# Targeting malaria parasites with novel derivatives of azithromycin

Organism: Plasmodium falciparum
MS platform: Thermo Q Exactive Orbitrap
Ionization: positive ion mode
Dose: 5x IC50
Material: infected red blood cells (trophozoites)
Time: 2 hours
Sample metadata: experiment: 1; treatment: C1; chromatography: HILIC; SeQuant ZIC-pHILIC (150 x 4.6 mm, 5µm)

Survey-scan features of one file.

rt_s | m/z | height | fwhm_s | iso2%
260 | 224.185 | 2.1e6 | 12 | -
260 | 372.754 | 1.9e6 | 26 | -
260 | 423.266 | 9.9e5 | 31 | -
260 | 714.603 | 5.8e5 | 35 | -
260 | 520.339 | 4.9e5 | 5 | -
260 | 94.069 | 4.9e5 | 10 | -
260 | 87.624 | 4.8e5 | 8 | -
260 | 86.952 | 3.9e5 | 7 | -
260 | 634.541 | 2.8e5 | 13 | -
261 | 522.355 | 8.0e5 | 16 | -
261 | 610.539 | 4.0e5 | 10 | -
262 | 711.574 | 2.6e6 | 62 | 15
262 | 391.316 | 6.3e5 | 17 | -
262 | 419.349 | 3.5e5 | 4 | -
262 | 87.176 | 2.8e5 | 13 | -
263 | 252.180 | 3.8e5 | 5 | -
263 | 688.508 | 2.8e5 | 5 | -
263 | 536.900 | 2.5e5 | 7 | -
264 | 496.340 | 1.4e6 | 16 | -
264 | 523.359 | 3.8e5 | 5 | -
264 | 235.154 | 3.7e5 | 10 | -
264 | 87.624 | 3.6e5 | 17 | -
264 | 794.568 | 3.4e5 | 14 | -
266 | 480.345 | 3.6e5 | 13 | -
266 | 466.329 | 3.4e5 | 15 | -
267 | 685.549 | 4.0e5 | 14 | -
267 | 87.400 | 4.0e5 | 5 | -
267 | 86.952 | 3.5e5 | 12 | -
267 | 257.247 | 3.4e5 | 22 | -
267 | 1112.842 | 3.2e5 | 11 | -
269 | 482.360 | 2.7e5 | 10 | -
270 | 740.608 | 3.6e5 | 28 | -
270 | 94.069 | 2.7e5 | 8 | -
270 | 339.345 | 2.3e5 | 18 | -
271 | 87.400 | 3.7e5 | 7 | -
271 | 739.509 | 2.9e5 | 6 | -
271 | 476.306 | 2.5e5 | 6 | -
271 | 405.377 | 2.3e5 | 12 | -
272 | 423.756 | 3.8e5 | 10 | -
273 | 245.186 | 3.2e5 | 5 | -
273 | 796.583 | 2.4e5 | 21 | -
275 | 822.558 | 2.5e5 | 22 | -
276 | 432.280 | 3.7e5 | 8 | -
277 | 172.133 | 1.1e6 | 10 | -
277 | 453.845 | 4.8e5 | 7 | -
277 | 388.254 | 4.2e5 | 6 | -
278 | 276.727 | 4.6e5 | 6 | -
278 | 725.556 | 3.0e5 | 12 | -
278 | 410.240 | 2.5e5 | 6 | -
278 | 344.227 | 2.3e5 | 5 | -
279 | 419.347 | 2.3e5 | 12 | -
280 | 340.259 | 1.8e7 | 10 | -
280 | 679.511 | 6.6e6 | 11 | 10
280 | 696.537 | 1.2e6 | 10 | -
280 | 351.250 | 6.9e5 | 7 | -
280 | 701.494 | 4.0e5 | 9 | -
280 | 86.952 | 2.6e5 | 11 | -
281 | 453.343 | 3.2e7 | 6 | 4
281 | 470.370 | 7.1e6 | 6 | 5
281 | 416.306 | 3.8e6 | 19 | -
281 | 231.170 | 1.7e6 | 5 | -
281 | 475.325 | 9.9e5 | 6 | -
281 | 413.288 | 6.4e5 | 4 | -
281 | 217.107 | 3.7e5 | 17 | -
281 | 536.399 | 2.8e5 | 10 | -
281 | 227.677 | 2.6e5 | 5 | -
281 | 702.559 | 2.2e5 | 6 | -
282 | 227.175 | 1.9e7 | 11 | -
282 | 530.282 | 3.1e6 | 5 | -
282 | 636.334 | 1.6e6 | 5 | -
282 | 300.203 | 8.9e5 | 5 | -
282 | 393.223 | 8.3e5 | 5 | -
282 | 195.123 | 7.2e5 | 17 | -
282 | 599.401 | 5.3e5 | 4 | -
282 | 456.246 | 5.0e5 | 3 | -
282 | 336.179 | 5.0e5 | 4 | -
282 | 217.155 | 4.8e5 | 5 | -
282 | 239.149 | 4.2e5 | 4 | -
282 | 552.265 | 4.0e5 | 4 | -
282 | 500.271 | 3.4e5 | 5 | -
282 | 256.175 | 3.2e5 | 4 | -
282 | 274.176 | 3.2e5 | 4 | -
282 | 396.223 | 3.1e5 | 4 | -
282 | 476.250 | 4.7e6 | 6 | 5
282 | 373.233 | 2.0e6 | 5 | -
282 | 549.748 | 3.7e5 | 4 | -
282 | 265.644 | 2.6e5 | 4 | -
283 | 462.349 | 7.1e5 | 7 | -
284 | 685.548 | 4.0e5 | 18 | -
284 | 308.568 | 2.6e5 | 5 | -
284 | 87.400 | 2.2e5 | 4 | -
285 | 257.247 | 2.5e5 | 16 | -
286 | 171.113 | 4.7e5 | 56 | -
287 | 325.235 | 2.6e5 | 37 | -
288 | 353.266 | 9.6e6 | 84 | 3
289 | 212.095 | 6.9e6 | 61 | 4
289 | 381.297 | 3.7e6 | 85 | -
289 | 349.766 | 4.2e5 | 19 | -
289 | 166.050 | 3.3e5 | 48 | -
292 | 349.265 | 8.9e5 | 18 | -
306 | 615.403 | 3.0e5 | 22 | -
320 | 234.077 | 4.1e5 | 81 | -
321 | 369.351 | 2.1e5 | 37 | -
326 | 316.321 | 5.8e5 | 78 | -
329 | 289.293 | 2.1e5 | 59 | -
334 | 288.289 | 1.1e6 | 73 | -
347 | 151.096 | 4.5e5 | 32 | -
376 | 123.055 | 4.6e5 | 8 | -
376 | 298.097 | 2.8e5 | 8 | -
377 | 476.250 | 3.2e5 | 7 | -
377 | 174.149 | 2.2e5 | 8 | -
381 | 210.079 | 1.0e7 | 7 | 4
381 | 232.061 | 5.2e5 | 7 | 3
385 | 615.403 | 3.4e5 | 16 | 11
385 | 716.829 | 2.2e5 | 130 | -
405 | 296.918 | 2.8e5 | 122 | -
406 | 318.900 | 2.8e5 | 141 | -
428 | 144.138 | 2.6e5 | 109 | -
436 | 217.107 | 3.0e5 | 115 | -
439 | 340.881 | 2.7e5 | 140 | -
439 | 446.845 | 2.3e5 | 137 | -
441 | 149.023 | 7.6e5 | 12 | -
441 | 274.910 | 3.4e5 | 133 | -
441 | 144.982 | 2.3e5 | 75 | -
442 | 195.065 | 3.8e5 | 11 | -
444 | 431.311 | 1.5e6 | 15 | -
446 | 100.112 | 4.1e5 | 6 | -
446 | 453.089 | 2.2e5 | 6 | -
447 | 362.241 | 1.5e6 | 7 | -
447 | 209.164 | 5.7e5 | 5 | -
447 | 498.401 | 5.2e5 | 5 | -
447 | 723.473 | 3.7e5 | 5 | -
447 | 227.138 | 2.3e5 | 7 | -
447 | 453.343 | 1.8e8 | 6 | 5
447 | 470.370 | 4.5e7 | 6 | 4
447 | 475.325 | 2.9e7 | 5 | 5
447 | 701.492 | 2.7e7 | 5 | 9
447 | 249.157 | 2.8e6 | 5 | -
447 | 151.096 | 7.1e5 | 5 | -
447 | 113.334 | 6.8e5 | 5 | -
448 | 227.175 | 8.7e7 | 6 | 1
448 | 679.510 | 7.3e7 | 5 | 10
448 | 351.250 | 1.5e7 | 7 | -
448 | 696.537 | 1.2e7 | 5 | 10
448 | 464.334 | 1.3e6 | 6 | -
448 | 375.261 | 8.5e5 | 8 | -
448 | 272.233 | 5.6e5 | 7 | -
449 | 340.259 | 1.2e8 | 5 | -
449 | 476.250 | 7.3e6 | 5 | 3
449 | 530.282 | 3.5e6 | 4 | -
449 | 453.845 | 3.4e6 | 5 | -
449 | 685.321 | 2.9e6 | 3 | -
449 | 298.096 | 2.3e6 | 5 | -
449 | 276.728 | 1.4e6 | 5 | -
449 | 174.149 | 1.3e6 | 4 | -
449 | 355.063 | 1.0e6 | 4 | -
449 | 203.139 | 9.7e5 | 4 | -
449 | 552.265 | 7.6e5 | 3 | -
449 | 201.123 | 7.5e5 | 3 | -
449 | 227.677 | 5.9e5 | 6 | -
449 | 498.233 | 5.7e5 | 3 | -
449 | 254.043 | 5.5e5 | 4 | -
449 | 413.790 | 4.7e5 | 4 | -
449 | 85.064 | 3.6e5 | 5 | -
449 | 412.796 | 2.1e5 | 4 | -
450 | 210.079 | 7.0e7 | 4 | 4
450 | 232.061 | 5.5e6 | 4 | -
450 | 123.055 | 1.9e6 | 4 | -
450 | 227.106 | 1.2e6 | 4 | -
450 | 229.155 | 8.2e5 | 6 | -
450 | 276.268 | 6.9e5 | 6 | -
450 | 226.180 | 3.5e5 | 4 | -
451 | 331.254 | 6.0e5 | 7 | -
451 | 217.107 | 3.4e5 | 179 | -
452 | 566.258 | 2.5e5 | 6 | -
453 | 332.330 | 4.6e5 | 13 | -
463 | 124.039 | 2.3e5 | 22 | -
467 | 170.081 | 2.5e5 | 11 | -
470 | 139.073 | 7.8e5 | 11 | -
470 | 171.099 | 5.0e5 | 11 | -
471 | 269.161 | 8.2e5 | 30 | -
489 | 615.403 | 5.2e6 | 14 | 11
489 | 637.385 | 1.0e6 | 13 | 12
489 | 531.256 | 4.0e5 | 16 | -
489 | 219.134 | 3.3e5 | 47 | -
495 | 166.050 | 2.4e5 | 95 | -
497 | 144.138 | 2.6e5 | 170 | -
498 | 403.197 | 2.5e5 | 26 | -
508 | 149.023 | 4.2e5 | 176 | -
515 | 302.150 | 2.1e6 | 31 | -
523 | 215.139 | 8.2e5 | 31 | -
529 | 343.161 | 4.4e5 | 14 | -
535 | 171.113 | 3.4e5 | 176 | -
540 | 141.113 | 2.3e6 | 16 | -
540 | 414.234 | 7.4e5 | 22 | -
542 | 884.793 | 2.5e5 | 154 | -
543 | 136.062 | 3.0e5 | 14 | -
547 | 130.159 | 7.7e5 | 50 | -
547 | 716.829 | 3.0e5 | 164 | -
552 | 175.108 | 2.2e5 | 25 | -
